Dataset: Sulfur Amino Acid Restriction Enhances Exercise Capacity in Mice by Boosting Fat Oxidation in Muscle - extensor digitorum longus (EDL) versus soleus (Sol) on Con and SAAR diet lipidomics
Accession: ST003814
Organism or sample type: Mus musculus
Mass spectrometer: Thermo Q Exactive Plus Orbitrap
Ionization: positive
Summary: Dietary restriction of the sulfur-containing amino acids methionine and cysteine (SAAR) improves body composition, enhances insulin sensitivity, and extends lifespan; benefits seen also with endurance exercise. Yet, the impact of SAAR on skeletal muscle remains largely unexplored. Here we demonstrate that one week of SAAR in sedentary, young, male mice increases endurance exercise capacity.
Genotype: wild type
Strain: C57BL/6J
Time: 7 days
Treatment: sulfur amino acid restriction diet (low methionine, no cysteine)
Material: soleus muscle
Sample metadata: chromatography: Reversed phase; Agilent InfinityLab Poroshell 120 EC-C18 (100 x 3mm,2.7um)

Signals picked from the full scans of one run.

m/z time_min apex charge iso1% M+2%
630.617 16.99 9.5e6 1 46 11
766.654 16.99 5.6e6 1 46 12
579.534 16.99 3.7e6 1 41 -
900.728 17.02 3.5e6 1 60 -
704.581 17.04 3.7e7 1 48 12
640.587 17.06 1.1e7 1 44 9
946.769 17.09 4.7e6 1 62 -
724.644 17.11 6.2e6 1 48 13
792.670 17.11 3.9e6 1 54 -
654.566 17.13 9.4e7 1 44 10
876.728 17.13 1.2e7 1 59 -
692.582 17.13 3.9e6 1 43 11
736.644 17.13 3.6e6 1 48 -
666.602 17.16 3.8e6 1 45 10
926.743 17.18 4.5e6 1 62 -
896.754 17.18 3.5e6 1 54 16
753.427 17.23 3.4e7 1 39 5
728.581 17.23 4.3e6 1 50 -
730.597 17.23 3.1e6 1 49 12
636.628 17.25 1.1e7 1 44 10
618.617 17.25 4.0e6 1 43 8
902.743 17.30 2.1e7 1 60 -
922.769 17.30 8.3e6 1 60 17
718.597 17.30 3.1e6 1 47 -
680.582 17.32 1.6e8 1 45 11
872.709 17.32 1.1e7 1 54 18
750.659 17.32 1.0e7 1 52 13
764.676 17.32 3.1e6 1 56 13
762.659 17.34 5.3e6 1 51 -
852.728 17.39 7.2e6 1 59 16
948.785 17.41 6.3e6 1 65 21
668.582 17.41 5.7e6 1 46 9
773.731 17.41 3.1e6 1 28 -
706.597 17.44 1.2e8 1 48 12
776.675 17.44 1.1e7 1 51 14
788.675 17.44 4.4e6 1 51 -
790.691 17.44 3.7e6 1 51 13
734.628 17.44 3.1e6 1 44 -
928.759 17.46 3.3e7 1 60 -
772.728 17.48 5.6e6 - - -
836.733 17.48 3.9e6 1 59 -
878.743 17.50 3.7e7 1 59 -
650.644 17.53 2.0e7 1 45 10
632.633 17.53 6.3e6 1 44 8
694.597 17.55 1.3e7 1 46 11
679.430 17.57 6.7e7 1 47 10
732.612 17.57 2.1e7 1 49 13
766.534 17.57 7.7e6 1 53 13
642.602 17.60 4.6e6 1 44 8
607.565 17.60 3.6e6 1 35 -
912.764 17.60 3.3e6 1 66 -
656.582 17.62 5.0e7 1 44 10
726.659 17.62 6.1e6 1 51 11
648.607 17.62 3.4e6 1 49 12
904.759 17.64 7.4e7 1 62 -
909.714 17.64 3.5e6 1 56 -
720.612 17.67 8.4e6 1 48 10
862.748 17.67 8.3e6 1 60 -
738.659 17.69 5.2e6 1 46 -
710.628 17.69 3.3e6 1 56 -
682.597 17.71 1.6e8 1 47 12
752.675 17.71 2.0e7 1 51 13
766.691 17.71 7.1e6 1 49 15
838.748 17.71 7.0e6 1 54 17
764.675 17.71 5.8e6 1 51 -
930.774 17.76 6.2e7 1 62 -
935.729 17.76 3.8e6 1 60 -
884.733 17.76 3.5e6 1 56 -
781.458 17.81 2.9e7 1 38 6
744.591 17.81 1.6e7 1 58 14
727.565 17.81 4.1e6 1 53 15
708.613 17.83 1.5e8 1 49 12
778.691 17.83 1.5e7 1 50 15
792.706 17.83 5.7e6 1 57 14
790.690 17.83 3.8e6 1 51 -
864.764 17.85 1.4e7 1 56 -
880.759 17.88 3.0e7 1 58 17
914.779 17.88 7.9e6 1 59 -
910.748 17.88 4.4e6 1 60 -
906.775 17.97 7.7e7 1 59 20
734.628 17.97 5.5e7 1 51 13
696.613 17.97 8.5e6 1 44 11
804.706 17.97 4.6e6 1 53 16
911.730 17.97 3.4e6 1 58 -
890.780 17.99 1.5e7 1 61 -
860.733 17.99 6.4e6 1 59 -
836.733 18.04 3.5e6 - - -
932.790 18.06 6.3e7 1 64 23
760.644 18.06 8.7e6 1 51 13
722.628 18.06 6.8e6 1 50 11
684.613 18.11 2.9e7 - - -
685.621 18.11 2.5e7 - - -
886.749 18.11 1.2e7 1 58 -
754.691 18.11 3.3e6 1 56 16
866.780 18.16 1.2e7 1 58 16
916.795 18.16 9.4e6 1 63 -
710.628 18.18 9.5e7 1 48 13
780.706 18.18 1.1e7 1 50 15
794.722 18.18 4.6e6 1 51 14
792.706 18.18 3.5e6 1 59 -
912.764 18.20 1.1e7 1 59 -
909.794 18.20 9.1e6 1 29 7
786.659 18.20 6.0e6 1 48 11
892.795 18.25 1.2e7 1 60 -
699.547 18.25 5.8e6 1 46 -
647.458 18.27 2.6e8 1 46 11
736.644 18.27 7.1e7 1 51 13
806.722 18.27 6.4e6 1 54 15
809.489 18.34 2.1e7 1 42 7
862.748 18.34 1.0e7 1 55 -
918.811 18.34 7.7e6 1 57 -
800.723 18.34 4.3e6 1 55 -
935.809 18.36 8.5e6 1 34 -
762.660 18.39 3.8e7 1 51 14
764.573 18.41 9.0e6 1 53 -
806.568 18.41 4.9e6 1 51 -
888.764 18.43 1.8e7 1 59 -
812.674 18.46 3.3e6 1 57 -
338.341 18.48 7.6e6 1 24 -
788.676 18.50 4.5e7 1 55 16
828.649 18.50 6.8e6 1 59 18
750.660 18.50 5.1e6 1 46 -
914.779 18.53 1.3e7 1 65 -
712.644 18.53 1.2e7 1 48 11
776.675 18.55 4.0e6 1 57 12
894.811 18.55 3.2e6 1 60 23
738.659 18.60 3.7e7 1 51 13
817.607 18.60 1.3e7 1 63 18
812.655 18.62 6.4e8 1 59 18
795.628 18.62 9.4e7 1 62 18
882.732 18.62 4.8e7 1 67 23
868.716 18.62 1.4e7 1 67 22
896.747 18.62 1.3e7 1 71 23
894.732 18.62 1.1e7 1 67 -
840.684 18.62 9.4e6 1 61 19
877.680 18.62 6.3e6 1 60 15
814.686 18.69 2.0e7 1 62 17
802.692 18.69 4.6e6 1 56 17
838.690 18.69 3.8e6 1 59 -
764.675 18.71 1.2e8 1 52 15
834.753 18.71 7.1e6 1 58 16
727.578 18.74 5.5e6 1 57 15
846.753 18.76 4.7e6 1 53 -
790.691 18.78 2.0e8 1 56 16
860.769 18.78 1.2e7 1 59 18
864.706 18.78 9.5e6 1 60 -
828.706 18.78 6.1e6 1 62 -
837.520 18.81 1.1e7 1 45 10
752.675 18.81 3.3e6 1 57 16
840.705 18.83 2.8e7 1 59 -
872.768 18.83 5.2e6 - - -
916.795 18.85 1.0e7 1 57 -
854.721 18.85 8.2e6 1 62 -
778.691 18.90 1.1e7 1 54 14
890.722 18.90 6.0e6 1 60 -
655.493 18.90 3.7e6 1 44 11
816.707 18.92 3.1e8 1 56 17
866.721 18.92 4.1e7 1 59 -
886.784 18.92 1.7e7 1 61 20
821.660 18.92 3.4e6 1 56 15
740.675 18.95 2.3e7 1 48 13
898.784 18.95 6.2e6 1 63 -
786.744 18.95 3.5e6 - - -
804.706 18.97 2.0e7 1 57 17
842.722 19.02 2.9e8 1 60 19
766.691 19.02 1.4e8 1 52 15
892.737 19.02 5.3e7 1 60 -
836.769 19.02 1.3e7 1 59 17
916.737 19.02 9.9e6 1 63 -
850.783 19.02 6.1e6 1 63 19
924.799 19.02 4.4e6 1 85 -
774.707 19.02 3.1e6 1 53 17
912.800 19.04 1.4e7 1 69 -
848.768 19.06 7.5e6 1 63 -
521.455 19.06 3.9e6 1 36 -
792.707 19.08 4.4e8 1 55 16
862.784 19.08 3.7e7 1 62 20
830.721 19.08 2.7e7 1 59 17
876.799 19.08 1.9e7 1 62 18
868.737 19.13 2.9e8 1 60 19
938.815 19.13 1.2e7 1 62 -
952.831 19.13 6.0e6 1 65 19
874.783 19.15 1.1e7 1 65 -
942.753 19.15 6.5e6 1 68 -
547.471 19.15 6.2e6 1 38 8
818.723 19.18 6.9e8 1 57 18
888.800 19.18 5.1e7 1 63 20
902.815 19.18 2.7e7 1 66 20
856.737 19.20 1.6e7 1 57 18
780.707 19.20 5.2e6 1 58 19
894.752 19.25 2.2e8 1 63 21
964.831 19.25 6.9e6 1 65 -
978.847 19.25 3.3e6 1 69 -
918.752 19.27 4.1e7 1 65 -
900.799 19.27 1.2e7 1 66 -
844.738 19.29 8.2e8 1 59 19
914.815 19.29 5.1e7 1 66 23
928.831 19.29 2.9e7 1 61 21
806.722 19.29 1.9e7 1 55 13
880.716 19.29 1.8e7 1 65 21
